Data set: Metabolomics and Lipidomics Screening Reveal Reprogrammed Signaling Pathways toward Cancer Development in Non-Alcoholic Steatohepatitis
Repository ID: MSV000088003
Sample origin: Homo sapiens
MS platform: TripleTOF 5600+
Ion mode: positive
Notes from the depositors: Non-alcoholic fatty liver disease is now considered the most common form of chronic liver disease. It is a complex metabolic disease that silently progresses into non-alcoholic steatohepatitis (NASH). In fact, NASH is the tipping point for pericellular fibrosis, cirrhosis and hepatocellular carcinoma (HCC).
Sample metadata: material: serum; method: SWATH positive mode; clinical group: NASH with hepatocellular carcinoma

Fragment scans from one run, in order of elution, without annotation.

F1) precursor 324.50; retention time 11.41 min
20-100%: [224.1011; 225.1042; 226.1056; 255.1119; 284.1245; 285.1270; 299.1370; 301.1414; 312.2172; 313.1520]

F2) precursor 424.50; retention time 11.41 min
20-100%: [313.1518; 405.2225; 406.2251; 419.2070]
5-20%: [295.1028; 335.1376; 402.2859; 409.1782; 414.2966; 416.2445]

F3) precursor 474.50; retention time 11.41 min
20-100%: [341.0189; 429.0886; 445.1220; 464.2797; 465.2886]
5-20%: [313.1561; 351.1175; 452.2014; 466.2756; 467.1748]

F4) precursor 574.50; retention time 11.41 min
20-100%: [343.1618; 551.2140; 553.2620; 555.2483; 560.2359; 561.2733; 562.2263; 565.2571; 566.1249; 567.2679]

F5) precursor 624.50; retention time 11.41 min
20-100%: [180.1022; 303.1692; 345.1249; 355.0705; 605.3281; 606.3349; 609.3267; 610.1763; 610.3236; 611.1807]

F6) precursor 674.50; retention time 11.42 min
20-100%: [464.2825; 482.2993; 500.3085; 653.2983; 663.2697; 666.2801; 667.3281; 668.3394; 669.2724; 671.2142]

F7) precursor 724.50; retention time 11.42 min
20-100%: [685.2418; 701.2314; 702.3372; 707.2999; 709.2302; 710.1124; 711.3677; 713.3883; 717.2225; 722.2246]

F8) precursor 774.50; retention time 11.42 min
20-100%: [751.3530; 752.3507; 753.3518; 754.3479; 758.2307; 763.2852; 764.3270; 767.3131; 769.2327; 772.3649]

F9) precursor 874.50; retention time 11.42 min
20-100%: [579.5348; 852.7482; 854.5175; 861.4426; 862.4702; 866.5363; 867.4280; 868.2692; 871.4012; 872.9875]

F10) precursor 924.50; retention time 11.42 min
20-100%: [901.5063; 903.4371; 905.1444; 906.2993; 909.2875; 909.4774; 912.5081; 917.4617; 919.4815; 922.5269]

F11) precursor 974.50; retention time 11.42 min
20-100%: [941.3243; 951.5174; 957.5157; 958.1791; 958.6160; 960.3539; 962.3492; 966.3883; 968.2476; 972.5828]

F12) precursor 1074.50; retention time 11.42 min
20-100%: [1054.0385; 1054.5397; 1057.7839; 1058.0203; 1058.2843; 1058.5327; 1058.7935; 1061.4534; 1063.5153; 1067.5055]

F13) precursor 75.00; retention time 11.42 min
20-100%: [59.0479]
5-20%: [53.0000; 53.0356; 56.0527; 58.0332; 61.0259; 65.0373; 69.0413; 70.0669]
0-5%: [51.0214]

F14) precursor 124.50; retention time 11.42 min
20-100%: [58.0654; 59.0488; 118.0868; 121.0262]
5-20%: [59.0733; 65.0395; 70.0657; 72.0806; 73.0644; 93.0581]

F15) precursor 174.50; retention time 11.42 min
20-100%: [105.0706; 115.0542; 120.0830; 135.0445; 136.0754; 149.0229; 157.0880; 161.1025; 162.1142; 170.0982]

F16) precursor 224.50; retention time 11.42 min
20-100%: [95.0840; 131.0871; 145.0956; 147.1157; 149.0207; 163.1487; 203.0581; 205.1577; 209.1183; 220.1814]

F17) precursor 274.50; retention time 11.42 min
20-100%: [149.0216]
5-20%: [150.0253; 205.0858]
0-5%: [121.0279; 135.0804; 217.1233; 235.1380; 253.1420; 263.0952; 265.1105]

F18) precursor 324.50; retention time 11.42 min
20-100%: [225.1045; 239.1167; 241.1334; 255.1146; 285.1258; 286.1290; 299.1400; 301.1414; 312.2163; 313.1557]

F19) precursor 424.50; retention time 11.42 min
20-100%: [295.0984; 313.1539; 314.1574; 405.2261; 406.2319]
5-20%: [185.1174; 405.1631; 409.1901; 411.2241; 411.2816]

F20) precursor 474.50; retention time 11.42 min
20-100%: [313.1517; 341.0151; 351.1147; 429.0853; 445.1204; 453.2000; 464.2157; 464.2779; 465.2829]
5-20%: [430.0843]

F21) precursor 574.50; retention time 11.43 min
20-100%: [343.1614; 536.2410; 551.2349; 554.2448; 555.2615; 559.2382; 559.4567; 563.2259; 563.3042; 569.2731]

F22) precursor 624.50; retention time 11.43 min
20-100%: [303.1721; 345.1267; 355.0716; 357.1804; 605.3325; 606.3384; 609.3300; 610.1831; 610.3347; 611.1886]

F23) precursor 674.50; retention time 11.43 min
20-100%: [429.0822; 464.2818; 465.2838; 482.2930; 500.2971; 663.2668; 664.2814; 667.3220; 671.2168; 671.2989]

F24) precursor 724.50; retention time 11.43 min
20-100%: [701.2293; 705.3330; 707.3451; 708.3807; 709.2438; 709.3446; 711.3414; 717.2175; 718.2179; 721.2435]

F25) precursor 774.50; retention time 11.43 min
20-100%: [751.3557; 752.3511; 758.2206; 759.2156; 760.2675; 763.3767; 764.3398; 766.3698; 769.3292; 771.3488]

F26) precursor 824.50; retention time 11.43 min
20-100%: [328.2221; 343.2080; 344.2093; 807.4206; 810.5433; 814.3965]
5-20%: [215.1437; 812.0434; 815.1599; 821.4329]

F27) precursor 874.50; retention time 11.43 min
20-100%: [719.4113; 856.1490; 856.4857; 857.5505; 859.4246; 861.4327; 864.4324; 866.4755; 872.1863; 872.3607]

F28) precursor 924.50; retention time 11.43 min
20-100%: [905.3896; 906.2617; 908.3591; 908.5197; 912.7202; 913.4626; 915.3586; 917.3117; 917.4661; 918.3396]

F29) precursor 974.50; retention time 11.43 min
20-100%: [952.4185; 955.5911; 957.5661; 959.4846; 961.4553; 964.4323; 965.1749; 967.4266; 968.4700; 972.3915]

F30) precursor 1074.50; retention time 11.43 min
20-100%: [343.2052; 1053.7904; 1054.0360; 1054.2870; 1057.7720; 1058.0298; 1058.2793; 1058.5311; 1059.0270; 1063.5092]

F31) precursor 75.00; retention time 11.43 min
20-100%: [59.0473]
5-20%: [53.0007; 53.0381; 61.0370; 65.0388; 69.0447; 72.0780]
0-5%: [55.0530; 60.0488]

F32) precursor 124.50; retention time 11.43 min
20-100%: [58.0641; 59.0470; 65.0379; 73.0639; 77.0367; 118.0850]
5-20%: [72.0803; 79.0510; 81.0686; 91.0520]

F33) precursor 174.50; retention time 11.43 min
20-100%: [91.0547; 103.0468; 105.0704; 120.0795; 135.0428; 149.0206; 149.0539; 150.0291; 162.1127; 163.0365]

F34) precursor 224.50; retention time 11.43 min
20-100%: [69.0698; 93.0693; 95.0848; 129.0681; 133.0990; 145.1000; 149.0220; 159.0658; 205.1578; 220.1810]

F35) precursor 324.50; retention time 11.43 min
20-100%: [211.1218; 240.1031; 241.1341; 255.1147; 285.1260; 299.1392; 301.1469; 312.2179; 313.1552; 314.1571]

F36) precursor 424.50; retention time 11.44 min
20-100%: [295.1011; 313.1514; 405.2218; 406.2309]
5-20%: [221.0781; 314.1587; 413.1627; 419.2278; 420.1974; 421.1890]

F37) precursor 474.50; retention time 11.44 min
20-100%: [207.0291; 221.0830; 313.1518; 341.0181; 429.0879; 445.1161; 446.1177; 447.1123; 462.2652; 464.2817]

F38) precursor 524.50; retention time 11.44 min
20-100%: [281.0492; 282.0506; 462.2615; 463.2646; 464.2805; 465.2842; 480.2768; 516.2453; 519.1331; 520.2608]

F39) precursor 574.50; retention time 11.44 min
20-100%: [343.1679; 553.2481; 554.2604; 555.2633; 560.2410; 561.2593; 562.2969; 564.3230; 567.2025; 569.2911]

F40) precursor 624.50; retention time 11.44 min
20-100%: [180.1011; 303.1688; 345.1289; 357.1799; 605.3317; 606.3333; 609.3255; 610.1829; 610.3249]
5-20%: [355.0678]

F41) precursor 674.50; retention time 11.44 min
20-100%: [464.2797; 482.2952; 655.3109; 663.2703; 664.2828; 667.2637; 667.3315; 668.3154; 669.3094; 671.2199]

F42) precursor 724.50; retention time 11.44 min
20-100%: [701.2197; 701.3539; 706.3919; 707.3985; 710.3751; 711.2430; 712.2778; 716.4146; 719.2922; 722.2692]

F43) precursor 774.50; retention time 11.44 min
20-100%: [627.3224; 742.4232; 752.3589; 753.3271; 757.3573; 758.2256; 759.2509; 760.2274; 766.0939; 767.2554]

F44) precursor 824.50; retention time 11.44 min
20-100%: [328.2230; 343.2097]
5-20%: [215.1395; 344.2081; 427.2960; 775.2311; 809.3128; 810.3390; 813.4089; 822.4315]

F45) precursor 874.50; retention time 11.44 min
20-100%: [852.0806; 853.1105; 853.7056; 855.3032; 855.4480; 858.4730; 858.6113; 861.3733; 861.5874; 862.4655]

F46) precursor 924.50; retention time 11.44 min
20-100%: [901.4024; 904.4659; 905.0863; 905.3726; 905.4825; 909.0021; 912.3349; 916.4194; 916.5501; 919.3699]

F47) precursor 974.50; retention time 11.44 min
20-100%: [951.3826; 951.8068; 957.7740; 959.2708; 962.4348; 964.4348; 966.5437; 967.2246; 968.9835; 969.8325]

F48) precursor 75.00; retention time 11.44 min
20-100%: [59.0474]
5-20%: [53.0009; 56.0526; 60.0443; 61.0363; 69.0430; 70.0640]
0-5%: [58.0634; 67.0468; 70.0468]

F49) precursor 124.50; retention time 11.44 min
20-100%: [58.0635; 59.0483; 65.0380; 116.0689; 118.0863]
5-20%: [59.0702; 70.0633; 78.0392; 93.0575; 122.0940]

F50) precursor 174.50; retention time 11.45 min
20-100%: [73.0649; 84.9588; 117.0649; 120.0792; 135.0419; 149.0227; 158.1451; 162.1092; 163.0402; 163.1116]

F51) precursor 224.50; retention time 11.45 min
20-100%: [55.0538; 77.0382; 91.0558; 93.0692; 118.0719; 129.0711; 149.0231; 159.0689; 165.0580; 205.1594]

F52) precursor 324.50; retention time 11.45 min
20-100%: [224.1055; 239.1162; 255.1107; 287.1369; 299.1421; 301.1519; 312.2189; 313.1559; 314.1633; 315.1324]

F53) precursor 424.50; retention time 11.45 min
20-100%: [207.0329; 295.1008; 313.1573; 405.2245; 406.2342; 417.2296; 419.2085]
5-20%: [341.0302; 401.1612; 407.1709]

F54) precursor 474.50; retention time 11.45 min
20-100%: [341.0157; 351.1106; 429.0903; 445.1196; 462.2671; 463.2670; 464.2841; 465.2831]
5-20%: [313.1577; 430.0836]

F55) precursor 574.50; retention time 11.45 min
20-100%: [343.1662; 553.2430; 554.2551; 555.2681; 557.2703; 560.2599; 561.2559; 562.2261; 562.3305; 567.2374]

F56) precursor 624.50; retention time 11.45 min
20-100%: [357.1807; 605.3347; 606.3359]
5-20%: [303.1703; 345.1247; 355.0665; 358.1839; 607.3345; 609.3239; 610.1784]

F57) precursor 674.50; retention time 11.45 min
20-100%: [429.0881; 464.2816; 465.2831; 482.2921; 500.3040; 653.2792; 663.2578; 664.2865; 667.3171; 668.3345]

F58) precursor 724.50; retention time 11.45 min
20-100%: [701.2199; 702.3656; 707.2447; 707.3131; 709.2618; 711.3638; 712.3568; 713.3589; 719.2415; 722.3090]

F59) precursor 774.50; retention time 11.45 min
20-100%: [749.3063; 751.3219; 753.3283; 755.3395; 756.3809; 757.4282; 758.2179; 759.2326; 766.0856; 771.3942]

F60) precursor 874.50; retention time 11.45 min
20-100%: [851.3651; 852.8032; 854.4316; 858.2139; 858.6521; 861.4467; 863.4297; 869.2324; 871.3546; 872.8721]
